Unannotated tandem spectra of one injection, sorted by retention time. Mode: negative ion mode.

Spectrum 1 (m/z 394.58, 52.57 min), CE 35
262.88;13 321.80;23 332.73;33 347.03;21
348.09;68 349.10;46 350.16;23 351.04;63
356.40;12 358.20;38 364.07;31 366.09;17
375.83;75 377.01;100

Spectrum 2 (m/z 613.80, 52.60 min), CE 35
329.00;28 367.16;46 399.23;23 446.12;25
451.93;23 491.24;22 525.56;22 551.81;28
558.52;26 567.08;100 568.01;36 570.50;31
592.84;42 594.99;41

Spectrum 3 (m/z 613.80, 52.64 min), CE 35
223.07;24 281.83;25 298.14;15 414.62;20
441.31;24 497.88;17 499.66;29 545.87;27
567.11;77 575.84;49 586.83;17 595.05;100
596.32;86 613.61;33

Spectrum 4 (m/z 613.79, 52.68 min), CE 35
399.06;21 525.52;25 534.48;17 539.09;29
567.17;91 568.75;57 569.53;16 577.81;19
583.61;11 589.84;25 590.72;36 595.19;44
596.15;30 604.15;100

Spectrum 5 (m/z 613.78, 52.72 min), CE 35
250.00;65 293.23;27 422.55;24 449.32;41
464.18;75 467.18;29 517.96;55 522.83;28
533.33;33 550.05;62 567.01;49 568.21;100
585.32;95 595.10;38

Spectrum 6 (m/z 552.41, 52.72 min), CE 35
389.64;32 406.90;21 411.40;23 477.88;27
493.44;19 502.76;27 506.15;65 507.14;17
508.70;43 516.25;22 528.87;32 534.28;100
535.07;83 543.00;37

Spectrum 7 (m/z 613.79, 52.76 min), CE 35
357.55;14 360.30;10 481.38;10 544.85;9
550.07;20 552.97;15 567.27;36 568.17;57
570.05;17 576.29;13 583.25;18 595.41;100
596.07;17 604.00;54

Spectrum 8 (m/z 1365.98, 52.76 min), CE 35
1247.65;100 1365.78;31

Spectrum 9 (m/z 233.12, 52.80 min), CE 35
189.03;1 215.18;100 217.11;4 233.31;2

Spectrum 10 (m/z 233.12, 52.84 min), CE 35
189.10;1 215.10;100 217.12;2

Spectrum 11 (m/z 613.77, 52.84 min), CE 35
446.94;66 516.23;21 517.46;39 549.31;15
553.27;19 556.77;44 560.31;17 569.03;100
578.77;18 581.04;87 587.41;38 594.84;86
595.78;72 613.38;31

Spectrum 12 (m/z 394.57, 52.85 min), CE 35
266.16;22 283.27;27 337.40;46 348.27;71
349.10;43 350.87;100 352.65;29 356.03;22
358.14;74 365.73;70 371.26;33 375.04;72
377.13;44 388.06;27

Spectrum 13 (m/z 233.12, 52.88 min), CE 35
196.99;1 215.16;100 217.20;1 233.10;2

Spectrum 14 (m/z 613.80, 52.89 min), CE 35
441.19;25 455.19;28 496.79;57 516.96;44
528.59;61 532.96;22 550.26;20 552.79;25
553.62;33 565.45;24 567.45;88 569.86;40
595.73;100 613.80;31

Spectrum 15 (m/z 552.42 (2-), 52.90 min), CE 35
222.00;32 428.29;35 438.48;25 456.35;21
482.31;17 497.89;26 505.90;67 508.15;100
509.05;23 511.36;34 524.09;37 534.09;61
535.14;92 537.07;21

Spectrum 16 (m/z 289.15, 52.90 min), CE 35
139.20;2 161.23;2 183.23;2 211.32;2
227.14;2 243.34;1 245.08;3 253.17;18
261.69;4 271.15;100

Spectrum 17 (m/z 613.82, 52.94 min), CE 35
311.27;22 413.41;39 425.27;26 509.23;29
516.62;26 523.94;34 545.15;22 550.39;50
551.51;20 567.32;54 572.68;37 590.67;46
595.23;100 603.88;77

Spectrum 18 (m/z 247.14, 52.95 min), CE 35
186.94;1 201.07;1 203.04;4 211.00;3
212.03;1 229.20;100 230.98;3

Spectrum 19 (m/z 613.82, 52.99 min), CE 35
265.15;16 360.71;22 467.06;35 491.24;31
553.18;29 560.22;21 567.65;100 568.50;31
577.27;26 581.78;54 592.04;84 595.32;41
596.33;45 614.13;64

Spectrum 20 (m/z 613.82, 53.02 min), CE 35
226.92;35 523.93;28 533.81;100 546.02;40
548.11;24 552.13;22 566.98;43 567.96;22
574.98;26 578.96;25 589.23;42 595.02;38
595.82;53 604.86;76

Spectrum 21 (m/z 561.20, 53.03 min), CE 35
236.91;22 458.25;18 468.94;60 483.07;24
485.96;23 488.31;16 493.20;13 501.21;17
503.39;16 505.53;59 512.92;21 514.99;100
517.56;18 543.13;85

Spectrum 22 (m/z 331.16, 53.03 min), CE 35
182.17;3 217.00;7 235.06;27 251.17;8
258.75;4 269.23;31 273.44;3 285.17;9
287.10;14 288.24;3 295.24;18 303.05;4
311.84;5 313.17;100

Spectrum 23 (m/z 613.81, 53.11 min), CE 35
304.23;28 470.39;17 486.18;47 518.44;49
544.02;100 546.22;17 566.77;64 577.45;35
578.18;51 589.90;43 592.83;68 595.91;61
599.61;44 613.52;37

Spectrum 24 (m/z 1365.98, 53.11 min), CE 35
1305.79;100

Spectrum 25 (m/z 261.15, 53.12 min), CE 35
181.02;2 204.95;1 215.06;6 216.98;6
225.39;2 243.13;100

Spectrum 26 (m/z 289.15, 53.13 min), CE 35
174.90;2 201.28;3 209.23;4 227.19;2
243.05;3 249.10;1 253.28;13 255.30;3
257.00;1 261.33;1 262.39;3 271.26;100
272.23;2 273.11;1

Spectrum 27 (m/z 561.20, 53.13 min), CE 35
241.75;25 359.55;27 413.22;18 444.56;16
449.13;26 486.75;24 493.22;37 494.09;25
515.08;85 525.05;22 538.79;31 542.89;100
543.81;63 547.92;32

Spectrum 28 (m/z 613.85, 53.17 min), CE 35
419.91;20 495.25;18 550.14;16 550.90;24
553.24;24 566.98;77 567.80;17 568.71;25
576.17;18 579.78;37 595.00;43 595.91;100
604.99;51 613.93;33

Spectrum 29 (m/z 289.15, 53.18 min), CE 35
89.03;1 146.87;2 192.90;1 195.05;2
217.29;1 243.13;2 245.13;4 247.08;2
253.16;15 255.19;6 261.09;1 269.04;1
271.26;100 273.18;2

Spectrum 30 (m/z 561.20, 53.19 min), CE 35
415.04;36 435.03;22 465.09;53 488.69;49
497.54;58 507.23;24 514.71;100 515.75;79
517.01;77 529.59;61 542.79;86 543.75;100
553.04;39 560.90;45

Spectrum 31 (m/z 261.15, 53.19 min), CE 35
189.12;1 215.15;3 217.00;7 218.02;2
243.12;100 244.86;2

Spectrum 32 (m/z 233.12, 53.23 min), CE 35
215.13;100 233.07;2

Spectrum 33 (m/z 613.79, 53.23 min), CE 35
201.29;10 312.22;17 353.11;11 457.40;7
549.98;8 552.45;17 558.00;9 567.21;100
570.08;15 590.57;16 592.31;22 594.08;13
595.08;40 595.79;27

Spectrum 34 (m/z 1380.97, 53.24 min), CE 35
1373.88;100

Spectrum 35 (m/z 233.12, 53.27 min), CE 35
215.09;100 217.04;3

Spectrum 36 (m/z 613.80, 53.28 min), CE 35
385.51;14 476.40;14 523.89;28 529.39;29
546.17;31 555.26;29 567.36;100 568.10;15
569.44;15 572.11;10 576.12;10 577.88;14
595.11;66 604.64;11

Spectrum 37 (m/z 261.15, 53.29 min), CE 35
173.02;1 174.90;1 215.09;4 217.03;4
240.43;1 243.18;100 243.90;2 244.91;1

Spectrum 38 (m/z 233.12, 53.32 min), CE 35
215.15;100 217.21;3 233.15;1

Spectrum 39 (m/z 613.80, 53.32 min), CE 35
202.98;23 443.35;42 545.30;21 552.23;64
567.22;82 568.17;47 569.70;18 572.76;65
587.04;36 590.70;32 595.24;93 596.09;46
603.95;42 613.85;100

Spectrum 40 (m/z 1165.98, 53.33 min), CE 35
1005.98;100 1006.72;26 1026.09;17 1121.73;4

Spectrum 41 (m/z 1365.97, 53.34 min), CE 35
1106.22;30 1205.60;84 1307.72;100 1365.88;44

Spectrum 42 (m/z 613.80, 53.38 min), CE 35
425.16;65 440.48;22 487.89;24 500.43;100
555.30;73 558.99;33 567.11;32 570.10;22
572.85;36 581.94;22 586.98;39 595.00;31
596.01;89 597.31;43

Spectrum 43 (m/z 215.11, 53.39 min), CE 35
74.97;6 92.93;11 128.92;4 137.13;6
154.13;6 155.06;11 169.11;4 171.17;35
187.19;4 197.11;46 198.10;3 199.07;100
199.89;2 215.05;2

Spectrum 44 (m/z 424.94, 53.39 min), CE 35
235.41;44 255.00;15 295.08;14 319.21;24
353.18;22 363.30;13 366.93;15 369.15;15
378.17;41 379.15;99 380.49;29 381.41;50
405.27;18 407.14;100

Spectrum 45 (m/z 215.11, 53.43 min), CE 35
75.09;12 77.14;2 92.93;14 112.89;2
128.84;5 153.04;4 154.05;3 155.07;12
168.93;6 171.13;47 173.03;5 197.01;34
198.10;4 199.17;100

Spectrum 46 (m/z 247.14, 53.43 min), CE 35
94.99;1 205.19;3 211.05;1 227.28;2
229.19;100 231.38;3

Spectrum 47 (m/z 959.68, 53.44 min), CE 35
813.11;27 879.71;100 941.40;16 957.95;59

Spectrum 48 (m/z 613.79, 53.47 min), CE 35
354.77;24 425.19;34 438.24;37 439.31;35
517.05;23 543.73;34 555.39;36 557.56;25
564.89;41 567.73;24 574.51;30 590.17;41
595.16;100 596.06;39

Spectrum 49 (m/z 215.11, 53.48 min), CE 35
74.88;12 92.89;14 128.97;5 134.96;3
153.15;2 154.90;12 161.23;3 169.01;12
171.15;54 179.19;3 193.71;5 197.13;43
198.04;3 199.12;100

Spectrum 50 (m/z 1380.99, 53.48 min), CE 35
1281.38;38 1352.59;19 1358.72;100

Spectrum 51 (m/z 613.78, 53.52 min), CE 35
310.97;17 358.27;18 412.18;19 478.11;17
498.91;18 500.24;16 517.26;44 540.87;29
556.97;42 567.14;56 570.07;51 570.94;37
577.16;49 595.48;100

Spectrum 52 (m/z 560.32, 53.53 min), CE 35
303.98;56 465.21;59 474.39;43 475.74;39
485.46;39 491.85;66 508.67;53 513.71;65
516.38;71 536.79;48 537.44;100 539.78;66
542.49;93 552.15;69

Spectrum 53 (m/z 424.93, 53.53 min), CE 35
291.13;18 335.23;15 337.47;15 351.22;25
353.21;37 376.94;15 378.03;22 378.98;100
381.20;26 386.21;13 394.39;19 406.15;14
407.22;74 411.04;26

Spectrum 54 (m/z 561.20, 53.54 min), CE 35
255.04;23 360.64;9 405.23;15 452.26;13
465.52;24 492.75;19 500.94;10 502.87;10
515.11;23 516.08;19 533.38;12 538.31;30
542.43;100 543.21;22

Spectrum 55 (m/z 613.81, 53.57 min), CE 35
344.94;21 457.93;26 517.54;33 533.02;32
539.20;23 567.20;43 569.33;25 572.13;28
572.97;35 590.37;27 593.37;44 596.23;100
597.21;32 604.91;59

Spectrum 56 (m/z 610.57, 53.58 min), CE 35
435.44;86 504.72;33 514.34;40 565.81;91
568.02;36 569.88;36 573.09;32 574.13;37
575.06;52 587.92;78 590.81;100 591.94;59
593.72;33 594.98;52

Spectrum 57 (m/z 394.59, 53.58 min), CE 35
237.04;20 241.23;20 295.15;31 298.89;21
306.02;16 335.00;20 348.16;17 349.17;58
350.09;40 351.36;82 358.24;50 359.23;26
376.01;44 377.03;100

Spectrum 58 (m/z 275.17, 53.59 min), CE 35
160.52;1 204.87;1 216.99;1 231.24;7
232.09;1 239.17;2 257.23;100 259.20;3
259.96;2

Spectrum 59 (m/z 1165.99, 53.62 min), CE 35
906.23;15 941.85;9 1006.11;100 1143.56;18
1148.09;6

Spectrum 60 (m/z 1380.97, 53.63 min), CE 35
637.42;33 1326.55;6 1362.72;100

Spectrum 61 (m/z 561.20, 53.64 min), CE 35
223.10;19 408.33;23 461.00;23 479.41;20
501.41;34 514.79;42 515.93;23 517.32;100
518.32;34 525.49;38 541.41;36 543.00;81
547.35;19 552.23;40

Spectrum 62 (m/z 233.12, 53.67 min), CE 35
215.09;100 217.14;2

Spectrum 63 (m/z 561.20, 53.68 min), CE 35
357.95;28 410.35;45 442.39;34 487.13;23
492.75;25 504.89;22 509.18;29 514.84;49
516.00;24 516.96;47 530.87;23 537.50;100
542.90;62 552.30;24

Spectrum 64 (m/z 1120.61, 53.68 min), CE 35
1017.09;53 1060.07;100 1099.28;41 1102.85;97
1111.19;48

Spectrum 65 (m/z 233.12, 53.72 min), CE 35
215.08;100 217.11;3

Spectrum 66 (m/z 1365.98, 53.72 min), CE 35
1323.38;25 1345.91;20 1348.49;17 1350.58;100

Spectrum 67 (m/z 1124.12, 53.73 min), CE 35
679.63;96 1024.00;100 1087.46;63 1091.67;43
1105.54;17

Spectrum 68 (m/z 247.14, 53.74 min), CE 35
167.13;1 182.97;2 203.13;3 211.04;2
219.06;2 229.10;100 231.08;2

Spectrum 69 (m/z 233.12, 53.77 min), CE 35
215.12;100 217.15;4

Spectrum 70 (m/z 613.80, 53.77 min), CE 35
310.86;33 355.95;46 485.48;29 498.87;30
517.27;63 523.62;29 549.00;35 567.06;96
567.88;73 570.41;59 590.84;58 595.32;100
596.16;48 614.13;69

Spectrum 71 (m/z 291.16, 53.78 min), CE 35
96.89;2 190.83;4 194.93;2 210.78;3
213.33;8 229.23;4 245.06;4 247.51;9
249.20;3 255.18;11 263.17;2 272.27;7
273.10;100 275.12;6

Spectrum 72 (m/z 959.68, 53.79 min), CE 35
799.44;38 911.26;90 915.47;27 927.31;100
941.21;26 942.01;10

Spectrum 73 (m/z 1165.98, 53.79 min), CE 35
991.14;6 1006.04;100 1124.26;3 1145.65;3
1147.73;3

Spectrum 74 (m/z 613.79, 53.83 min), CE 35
465.39;18 508.56;16 527.95;18 548.80;17
554.36;82 559.88;19 566.83;34 569.06;27
569.72;95 571.80;32 586.26;34 594.64;52
595.58;100 607.02;43

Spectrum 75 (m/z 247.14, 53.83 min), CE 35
167.13;1 203.22;4 205.24;2 227.22;2
229.11;100 231.09;2

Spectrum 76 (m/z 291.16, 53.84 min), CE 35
119.87;2 140.81;1 205.35;2 213.14;8
229.03;23 245.27;3 247.13;5 249.13;1
255.21;6 257.17;2 272.02;16 273.23;100
273.88;1 282.52;1

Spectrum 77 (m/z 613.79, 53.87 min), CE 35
283.20;22 357.26;20 407.22;16 414.88;16
506.30;19 517.04;29 520.24;20 550.44;13
553.98;19 564.05;17 584.77;11 594.73;41
595.35;22 595.96;100

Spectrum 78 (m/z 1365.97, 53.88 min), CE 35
690.21;92 1206.09;47 1348.02;100

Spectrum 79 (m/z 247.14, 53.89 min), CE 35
168.97;1 200.96;1 203.11;3 229.20;100
231.30;2

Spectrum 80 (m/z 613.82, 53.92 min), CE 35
422.42;22 466.09;41 475.17;20 517.41;63
522.32;21 556.19;13 565.01;13 567.65;100
577.29;12 579.61;13 584.15;15 594.97;20
595.71;20 604.74;33

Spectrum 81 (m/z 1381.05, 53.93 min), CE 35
1223.78;36 1234.69;100

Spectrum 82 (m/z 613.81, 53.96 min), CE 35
401.67;17 507.31;29 512.11;19 524.00;32
525.92;85 541.89;15 544.56;28 554.50;61
567.30;50 585.75;17 586.37;33 590.40;100
595.32;52 595.99;49

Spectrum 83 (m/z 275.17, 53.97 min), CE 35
162.85;1 199.11;1 228.70;3 231.06;8
239.04;5 241.12;2 257.12;100

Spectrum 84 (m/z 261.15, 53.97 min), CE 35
201.17;1 214.98;4 217.02;6 227.24;2
243.13;100 243.90;2

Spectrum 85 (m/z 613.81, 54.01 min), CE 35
272.11;32 436.80;24 517.54;71 521.81;20
530.97;18 545.29;20 546.05;28 556.23;46
567.14;57 568.21;45 570.10;26 572.89;36
595.11;100 596.21;68

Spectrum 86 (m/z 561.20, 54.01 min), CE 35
357.32;12 388.96;8 432.97;5 437.42;5
453.53;6 465.19;7 487.12;17 492.96;7
498.53;10 515.38;14 516.82;5 542.03;4
543.06;100 544.05;11

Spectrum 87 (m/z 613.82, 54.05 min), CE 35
220.86;17 382.42;15 492.29;37 516.95;25
536.79;37 542.72;22 544.80;16 566.76;17
568.11;12 585.54;16 590.72;61 595.28;100
596.01;29 606.64;17

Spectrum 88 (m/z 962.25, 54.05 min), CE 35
718.61;40 846.96;44 915.44;25 916.15;20
923.27;18 926.68;27 944.76;100 946.25;25
947.76;66 962.57;85

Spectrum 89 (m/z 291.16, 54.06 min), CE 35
138.97;2 143.02;3 146.90;3 187.08;3
199.03;3 213.22;4 223.19;2 229.20;10
233.07;2 245.38;5 247.26;4 255.16;12
271.17;2 273.08;100

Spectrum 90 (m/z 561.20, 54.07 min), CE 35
420.73;7 432.67;13 443.79;9 455.00;7
459.33;9 474.78;14 500.97;12 515.02;38
518.27;7 525.07;17 532.84;11 534.15;7
539.89;11 543.05;100

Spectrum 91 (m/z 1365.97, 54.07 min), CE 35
474.32;61 1347.41;100

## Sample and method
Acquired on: LTQ-FT (Thermo Fisher Scientific)
Sample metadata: blank or medium control
Title: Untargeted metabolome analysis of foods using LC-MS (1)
